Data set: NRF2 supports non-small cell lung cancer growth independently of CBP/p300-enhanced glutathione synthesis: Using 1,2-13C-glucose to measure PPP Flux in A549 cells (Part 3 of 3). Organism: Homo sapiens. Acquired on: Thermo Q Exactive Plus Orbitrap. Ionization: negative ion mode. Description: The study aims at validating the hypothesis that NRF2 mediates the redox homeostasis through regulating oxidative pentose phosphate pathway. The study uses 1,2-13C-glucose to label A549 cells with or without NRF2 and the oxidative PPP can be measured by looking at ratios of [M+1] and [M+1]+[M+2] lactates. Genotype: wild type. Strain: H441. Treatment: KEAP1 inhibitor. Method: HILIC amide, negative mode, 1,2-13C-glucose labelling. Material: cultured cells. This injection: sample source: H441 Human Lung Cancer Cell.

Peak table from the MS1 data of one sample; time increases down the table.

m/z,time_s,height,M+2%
117.018,261,9.7e5,-
551.445,261,3.9e5,-
118.050,261,4.2e6,-
446.063,261,1.6e6,-
221.004,261,7.3e5,-
865.029,261,3.5e5,-
387.006,262,1.3e6,-
79.450,262,1.1e6,-
141.003,262,9.7e5,-
528.066,262,9.3e5,-
77.893,262,3.8e5,-
432.048,262,3.1e5,-
386.781,262,1.0e6,-
370.011,262,5.3e5,-
172.957,262,4.8e5,-
70.450,262,4.5e5,-
223.008,262,9.8e5,-
95.980,262,5.1e5,-
580.059,263,2.9e6,-
166.043,263,8.3e5,-
143.023,263,6.6e5,-
131.000,263,4.7e5,-
550.614,263,4.0e5,-
498.056,263,4.1e6,-
662.062,263,1.9e6,-
341.109,263,1.3e6,-
252.046,263,2.6e6,-
744.066,263,1.0e6,-
366.994,263,9.1e5,-
284.991,263,8.2e5,-
263.009,263,7.7e5,-
179.037,263,6.3e5,-
401.130,263,6.3e5,-
448.997,263,5.6e5,-
636.044,263,4.2e5,-
142.011,264,1.5e6,-
155.032,264,4.1e5,-
74.023,264,5.0e6,-
648.046,264,2.6e6,-
238.031,264,2.4e6,-
197.006,264,1.0e6,-
82.002,264,9.1e5,-
633.008,264,4.6e5,-
224.015,264,4.2e5,-
566.043,264,4.2e6,-
730.050,264,1.6e6,-
115.002,264,1.0e6,-
300.992,264,8.7e5,-
165.040,264,8.5e5,-
382.995,264,5.9e5,-
94.979,264,2.9e5,-
387.053,265,1.6e6,-
387.273,265,1.1e6,-
79.450,265,1.0e6,-
306.019,265,8.8e5,-
288.008,265,6.2e5,-
118.968,265,5.0e5,-
280.979,265,4.9e5,-
70.450,265,3.9e5,-
125.004,265,3.7e5,-
444.985,265,3.5e5,-
248.980,265,3.5e5,-
348.065,265,1.0e6,-
472.037,265,8.3e5,-
61.338,265,7.5e5,-
114.935,265,4.7e5,-
269.249,265,4.7e5,-
184.058,265,2.3e6,-
430.068,265,1.1e6,-
266.062,265,6.8e5,-
594.075,265,6.7e5,-
554.040,265,6.1e5,-
102.055,265,1.4e6,-
512.071,265,9.2e5,-
127.046,265,8.8e5,-
703.029,265,6.0e5,-
551.451,265,4.1e5,-
61.338,266,6.9e5,-
469.358,266,5.9e5,-
524.004,266,4.6e5,-
158.938,266,7.7e5,-
277.995,266,4.0e5,-
127.005,266,8.3e5,-
305.009,267,1.4e6,-
141.025,267,1.6e6,-
544.112,267,6.2e5,-
468.702,267,5.4e5,-
95.981,267,4.5e5,-
703.029,267,3.8e5,-
291.016,267,4.1e5,-
298.102,268,4.2e6,-
380.106,268,1.2e6,-
462.109,268,8.6e5,-
196.058,268,3.1e5,-
129.055,268,3.0e5,-
384.104,268,1.9e6,-
152.995,268,1.0e6,-
79.450,268,6.6e5,-
344.980,268,4.1e5,-
644.130,268,4.5e6,-
302.101,268,3.7e6,-
466.107,268,2.1e6,-
548.110,268,1.8e6,-
630.114,268,1.4e6,-
222.912,268,7.8e5,-
712.117,268,6.9e5,-
118.968,268,4.8e5,-
144.024,268,4.3e5,-
62.459,268,3.6e5,-
726.133,269,2.2e6,-
304.851,269,1.1e6,-
808.135,269,8.3e5,-
284.087,269,5.2e5,-
386.780,269,1.1e6,-
112.050,269,4.6e5,-
145.061,269,2.6e6,-
309.068,269,9.9e5,-
227.065,269,3.2e6,-
473.074,270,6.4e5,-
555.078,270,4.4e5,-
179.055,270,4.1e5,-
114.935,270,3.0e5,-
195.050,270,2.0e6,-
119.016,270,1.4e6,-
196.054,270,1.1e6,-
127.006,270,6.9e5,-
391.072,270,6.4e5,-
554.040,270,5.5e5,-
249.055,270,5.2e5,-
279.061,270,7.6e5,-
142.241,270,5.9e5,-
320.997,270,5.6e5,-
68.781,270,5.4e5,-
288.008,270,3.8e5,-
275.032,270,3.4e5,-
305.196,271,1.2e6,-
387.273,271,9.5e5,-
127.047,271,8.1e5,-
223.127,271,7.2e5,-
155.032,271,4.4e5,-
656.997,271,4.4e5,-
116.971,271,1.2e6,-
223.005,271,3.8e5,-
172.957,271,3.4e5,-
636.044,271,3.1e5,-
79.450,271,7.6e5,-
172.022,271,6.6e5,-
61.338,271,6.1e5,-
158.938,271,5.3e5,-
444.985,271,3.5e5,-
268.041,271,1.6e6,-
469.359,271,5.7e5,-
280.979,271,5.5e5,-
181.009,271,4.4e5,-
104.034,272,3.4e6,-
127.005,272,6.8e5,-
294.982,272,3.9e5,-
308.031,272,3.8e5,-
295.052,272,2.1e6,-
386.993,272,6.1e5,-
377.055,272,2.1e6,-
468.694,272,4.7e5,-
363.040,272,4.6e5,-
277.995,272,4.2e5,-
459.059,272,1.8e6,-
199.033,272,1.0e6,-
706.068,272,8.6e5,-
126.953,272,6.0e5,-
73.028,272,3.9e5,-
78.958,272,3.8e5,-
113.034,273,1.0e6,-
528.046,273,6.7e5,-
82.002,273,6.2e5,-
445.043,273,4.2e5,-
542.061,273,2.9e6,-
624.064,273,2.1e6,-
364.039,273,8.9e5,-
583.037,273,6.6e5,-
126.995,273,6.5e5,-
610.048,273,5.1e5,-
462.064,273,4.0e5,-
760.057,273,2.1e6,-
664.037,273,1.3e6,-
446.042,273,1.0e6,-
148.050,273,7.4e5,-
66.228,273,6.2e5,-
746.041,273,5.8e5,-
140.961,273,4.7e6,-
568.018,273,4.5e5,-
114.018,273,3.8e5,-
500.031,274,4.9e6,-
492.065,274,2.9e6,-
582.034,274,2.7e6,-
272.089,274,1.8e6,-
282.036,274,1.4e6,-
565.096,274,1.1e6,-
310.079,274,6.9e5,-
659.561,274,5.5e5,-
372.022,274,4.4e5,-
316.053,274,4.1e5,-
